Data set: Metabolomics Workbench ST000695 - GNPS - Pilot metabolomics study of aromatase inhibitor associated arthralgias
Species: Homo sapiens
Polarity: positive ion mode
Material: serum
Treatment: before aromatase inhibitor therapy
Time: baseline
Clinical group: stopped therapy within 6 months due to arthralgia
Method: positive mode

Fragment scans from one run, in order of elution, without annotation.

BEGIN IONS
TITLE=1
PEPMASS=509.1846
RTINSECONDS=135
104.108 10
184.074 8
323.031 8
379.102 14
380.099 20
435.152 8
436.156 11
453.119 8
492.225 34
509.184 100
END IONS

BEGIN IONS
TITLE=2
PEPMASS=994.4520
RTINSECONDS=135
377.092 17
433.153 25
489.216 100
506.240 29
865.302 7
921.360 8
977.426 6
994.451 30
END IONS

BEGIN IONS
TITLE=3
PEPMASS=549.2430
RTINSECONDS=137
119.086 29
120.090 10
133.065 6
263.127 7
264.132 5
398.205 9
412.186 4
489.223 5
531.275 4
532.278 100
END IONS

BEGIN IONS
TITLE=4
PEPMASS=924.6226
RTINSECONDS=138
195.123 27
377.330 54
394.355 100
510.365 7
531.276 9
651.409 4
847.626 9
865.616 4
907.664 4
924.627 14
END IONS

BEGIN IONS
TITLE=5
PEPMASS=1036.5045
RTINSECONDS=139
119.086 4
263.130 2
397.200 5
411.180 3
489.220 3
506.371 2
531.276 100
547.263 2
548.301 42
1036.515 39
END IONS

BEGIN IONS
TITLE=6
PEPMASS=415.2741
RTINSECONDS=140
119.087 3
295.195 100
313.204 36
331.210 3
355.216 22
355.255 3
373.230 6
END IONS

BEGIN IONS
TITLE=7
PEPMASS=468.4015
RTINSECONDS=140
119.085 7
283.178 11
387.376 9
391.357 8
397.344 9
405.378 27
415.354 100
433.369 91
451.376 47
468.404 20
END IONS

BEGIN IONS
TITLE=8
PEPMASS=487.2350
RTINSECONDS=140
151.055 6
217.099 15
232.995 2
235.110 25
281.075 23
427.007 11
430.098 14
445.015 9
446.120 11
487.237 100
END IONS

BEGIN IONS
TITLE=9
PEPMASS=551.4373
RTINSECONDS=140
119.086 18
237.166 9
280.125 6
295.196 100
310.139 9
313.204 37
331.221 6
414.194 6
534.286 76
551.435 58
END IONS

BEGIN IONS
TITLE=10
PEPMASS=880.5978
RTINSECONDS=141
119.086 8
151.101 3
333.303 8
350.326 6
397.212 7
411.178 6
531.274 100
548.301 42
760.528 5
820.570 7
END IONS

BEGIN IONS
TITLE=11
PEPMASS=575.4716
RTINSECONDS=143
411.168 12
429.192 5
461.368 5
473.217 5
515.208 4
539.359 4
557.392 6
557.424 6
557.454 36
575.466 100
END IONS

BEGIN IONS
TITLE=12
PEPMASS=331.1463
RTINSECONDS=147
205.099 9
220.124 76
225.063 11
235.147 61
251.141 8
273.011 11
281.106 8
313.128 8
314.147 17
331.146 100
END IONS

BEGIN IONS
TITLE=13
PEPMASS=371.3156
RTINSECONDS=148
59.063 70
116.968 67
195.034 85
267.001 23
268.260 100
310.997 25
311.259 32
354.333 37
354.378 39
371.311 50
END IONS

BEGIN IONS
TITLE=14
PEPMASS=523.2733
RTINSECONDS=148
59.063 28
184.074 20
185.078 7
403.212 60
463.216 20
469.397 10
481.232 8
505.344 11
505.420 22
523.268 100
END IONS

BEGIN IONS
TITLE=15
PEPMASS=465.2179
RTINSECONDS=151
220.125 30
223.148 12
235.148 100
237.164 15
281.119 7
313.139 5
331.147 93
405.217 5
447.387 6
465.223 15
END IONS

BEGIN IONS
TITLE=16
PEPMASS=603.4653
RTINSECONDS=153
320.200 2
321.210 100
339.220 22
603.460 89
END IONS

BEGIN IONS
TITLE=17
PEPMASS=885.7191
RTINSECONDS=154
321.211 39
339.222 10
524.378 5
603.465 100
885.718 26
END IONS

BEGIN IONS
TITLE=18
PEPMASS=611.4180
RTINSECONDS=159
295.234 3
510.295 4
515.255 4
524.376 4
530.469 3
576.468 23
576.515 7
593.481 8
594.477 18
611.415 100
END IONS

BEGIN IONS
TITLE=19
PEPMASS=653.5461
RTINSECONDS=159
59.063 9
525.175 5
525.193 3
580.232 4
581.246 47
636.299 3
636.316 3
637.307 100
637.365 3
653.545 59
END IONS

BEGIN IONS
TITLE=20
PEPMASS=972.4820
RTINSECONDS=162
581.243 14
637.306 100
654.333 25
972.483 19
END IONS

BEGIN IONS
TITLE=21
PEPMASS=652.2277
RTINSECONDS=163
184.067 8
184.081 9
321.209 3
581.245 4
635.285 100
637.293 9
END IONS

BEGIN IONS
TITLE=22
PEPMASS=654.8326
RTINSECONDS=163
337.024 8
393.087 8
469.118 5
525.181 25
526.183 3
581.242 84
582.248 10
637.304 100
638.312 31
END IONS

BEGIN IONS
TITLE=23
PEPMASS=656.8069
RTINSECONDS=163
525.178 3
526.186 3
527.185 9
581.244 11
582.245 10
583.247 42
637.306 25
639.312 100
640.317 3
656.810 5
END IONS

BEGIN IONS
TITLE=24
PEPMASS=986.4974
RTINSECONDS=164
581.244 15
637.305 100
654.328 19
654.365 4
659.285 10
660.301 3
675.249 6
676.256 5
682.362 82
986.501 29
END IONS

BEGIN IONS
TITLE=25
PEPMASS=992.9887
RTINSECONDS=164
356.351 2
525.172 5
581.230 8
581.255 5
637.303 100
638.295 3
654.326 17
695.359 85
992.995 14
END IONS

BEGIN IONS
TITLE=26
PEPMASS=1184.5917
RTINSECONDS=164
119.086 2
397.200 5
411.181 2
531.275 100
548.301 10
637.306 7
654.329 3
1184.601 40
END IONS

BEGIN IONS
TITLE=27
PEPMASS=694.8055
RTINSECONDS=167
59.063 40
525.175 12
579.530 36
581.240 42
634.445 13
637.305 100
656.280 27
665.287 9
686.291 44
694.802 87
END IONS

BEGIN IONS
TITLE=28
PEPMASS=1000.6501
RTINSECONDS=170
151.097 32
347.317 38
364.342 100
393.087 3
469.115 5
525.180 10
581.237 16
637.300 12
682.345 3
END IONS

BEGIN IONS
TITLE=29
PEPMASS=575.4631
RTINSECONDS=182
223.053 6
271.211 8
279.110 10
321.027 9
335.174 15
377.094 24
433.154 88
519.235 5
557.458 30
575.467 100
END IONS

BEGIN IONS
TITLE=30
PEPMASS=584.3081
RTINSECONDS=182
159.080 18
175.016 8
231.078 8
253.121 4
299.136 5
483.184 8
539.260 100
567.454 4
567.471 4
584.316 89
END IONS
